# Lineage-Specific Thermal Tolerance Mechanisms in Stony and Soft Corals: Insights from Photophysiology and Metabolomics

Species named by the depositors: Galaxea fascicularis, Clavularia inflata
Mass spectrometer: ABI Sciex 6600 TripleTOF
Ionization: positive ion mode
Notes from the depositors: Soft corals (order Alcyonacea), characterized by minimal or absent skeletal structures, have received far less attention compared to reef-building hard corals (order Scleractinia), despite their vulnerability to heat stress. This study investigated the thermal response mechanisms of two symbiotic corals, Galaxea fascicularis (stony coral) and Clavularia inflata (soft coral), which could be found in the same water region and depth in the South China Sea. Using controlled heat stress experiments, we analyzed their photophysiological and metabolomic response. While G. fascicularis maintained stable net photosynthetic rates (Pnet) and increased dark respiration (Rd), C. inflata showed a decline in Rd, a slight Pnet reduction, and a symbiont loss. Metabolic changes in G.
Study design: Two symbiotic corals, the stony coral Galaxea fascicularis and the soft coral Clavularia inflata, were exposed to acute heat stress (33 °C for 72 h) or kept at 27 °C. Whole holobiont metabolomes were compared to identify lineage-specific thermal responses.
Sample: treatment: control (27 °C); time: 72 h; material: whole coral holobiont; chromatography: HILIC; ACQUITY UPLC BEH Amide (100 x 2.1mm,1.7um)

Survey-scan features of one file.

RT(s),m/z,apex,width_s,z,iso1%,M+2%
338,192.123,2.7e8,3,1,9,1
339,203.139,4.3e7,3,1,9,6
339,198.053,1.8e7,12,1,7,6
340,155.082,6.4e7,4,1,7,-
341,176.875,4.7e7,7,-,-,-
343,198.149,6.3e7,5,1,13,-
344,144.102,8.4e7,4,1,8,-
345,166.086,2.2e9,4,1,10,-
345,158.118,8.1e7,4,1,9,-
345,146.118,4.2e7,2,1,10,-
346,133.106,3.0e7,3,-,-,-
347,176.128,3.0e8,4,1,8,-
348,132.102,2.5e9,5,1,7,-
350,174.112,3.0e7,5,1,9,-
350,102.091,2.0e7,4,-,-,-
351,162.112,3.2e9,5,1,8,1
351,152.071,2.5e8,4,1,9,-
351,188.092,2.3e7,3,-,-,-
352,146.092,2.6e7,3,-,-,-
353,283.069,3.9e7,4,1,10,7
353,144.102,3.7e7,5,1,10,-
354,245.113,7.4e9,5,1,11,1
354,230.090,5.1e7,5,1,10,-
354,186.100,4.3e7,5,1,8,-
356,347.145,1.8e8,3,1,16,2
358,289.139,2.1e8,3,1,14,2
360,180.102,5.7e8,4,1,11,-
360,100.076,1.8e7,6,1,6,-
361,162.076,1.1e8,10,1,6,-
361,146.081,8.0e7,9,1,7,-
361,192.123,7.7e8,15,1,9,1
361,161.100,2.6e7,12,-,-,-
364,160.097,3.6e8,11,-,-,-
364,148.043,2.1e7,3,-,-,-
365,202.107,4.3e9,3,1,10,1
365,203.105,2.0e7,3,-,-,-
365,190.107,1.7e7,3,1,9,-
366,224.089,2.8e7,3,1,9,-
367,236.149,2.8e8,3,1,12,1
369,241.155,2.1e7,4,1,13,-
370,274.910,8.6e7,8,1,3,2
370,340.882,5.6e7,8,-,-,-
370,446.846,4.1e7,8,1,6,3
370,486.839,3.2e7,8,-,-,-
370,592.803,2.5e7,8,1,14,26
370,698.767,2.3e7,7,1,26,-
371,128.954,4.4e8,7,1,1,1
371,422.885,4.4e7,7,-,-,-
371,552.811,3.4e7,7,-,-,-
371,764.739,3.2e7,7,1,8,-
371,568.842,1.8e7,7,1,9,6
371,146.118,1.2e9,7,1,8,-
371,268.998,2.0e8,5,1,6,1
371,104.992,1.5e8,7,1,3,1
371,292.960,1.2e8,5,1,5,2
371,186.995,1.1e8,5,1,5,1
371,316.921,9.0e7,7,1,5,2
371,226.988,8.2e7,5,1,4,1
371,250.949,7.3e7,7,1,3,-
371,398.924,5.9e7,5,1,7,2
371,356.913,5.3e7,7,1,5,2
371,332.952,4.5e7,5,1,6,2
371,480.927,4.1e7,5,1,9,3
371,374.963,3.8e7,5,1,10,3
371,438.916,3.6e7,5,1,7,3
371,504.888,3.1e7,5,1,11,-
371,462.878,2.8e7,7,1,7,4
371,562.930,2.7e7,4,1,14,4
371,520.920,2.6e7,5,1,10,4
371,456.966,2.5e7,4,1,9,-
371,586.892,2.4e7,5,1,12,-
371,544.881,2.4e7,5,1,9,6
371,528.850,2.4e7,7,1,9,3
371,496.958,2.2e7,4,1,11,-
371,433.005,2.2e7,4,1,12,-
371,538.969,2.2e7,4,1,12,-
371,414.955,2.1e7,5,1,8,-
371,87.044,2.1e7,3,-,-,-
371,610.853,1.9e7,5,1,10,4
371,626.884,1.8e7,5,1,11,5
371,644.934,1.8e7,4,1,13,-
371,668.895,1.8e7,4,1,13,-
371,870.703,1.8e7,7,1,12,7
371,605.793,1.7e7,5,1,9,-
371,625.789,1.7e7,5,1,8,-
371,351.001,1.7e7,4,1,8,-
373,658.775,4.2e7,7,1,9,-
373,234.918,6.7e7,8,-,-,-
373,380.874,4.4e7,8,-,-,-
374,166.086,1.3e8,6,1,11,-
377,252.144,8.9e8,4,1,11,1
377,179.074,8.5e8,5,1,7,5
377,117.055,2.5e8,5,1,5,1
378,231.170,1.2e9,5,1,13,1
378,100.076,9.7e7,5,1,6,-
378,132.102,2.8e7,5,1,5,-
379,172.133,1.3e8,5,1,10,-
379,180.102,4.3e7,5,1,11,-
380,160.133,1.6e8,4,1,9,-
380,258.110,4.1e7,4,1,8,-
380,104.107,2.5e7,7,1,4,-
382,193.053,6.1e7,3,1,7,4
382,290.160,3.5e7,3,1,14,-
383,192.123,4.9e8,39,1,9,1
383,245.113,2.0e7,29,1,11,-
384,216.098,2.3e7,5,1,9,3
386,202.107,3.9e7,3,1,10,-
388,333.129,4.6e7,3,1,15,2
388,204.123,4.3e8,3,1,10,1
400,187.108,2.3e7,9,1,9,-
407,162.076,4.4e7,58,-,-,-
407,146.081,3.7e7,35,1,7,-
410,257.933,6.8e7,3,-,-,-
410,262.888,2.1e7,5,-,-,-
433,146.081,1.9e7,21,-,-,-
434,160.097,2.3e8,66,1,8,-
561,170.068,2.5e7,9,2,16,-
633,83.060,2.7e7,26,-,-,-
658,124.087,2.1e7,44,-,-,-
705,99.055,2.0e7,106,-,-,-
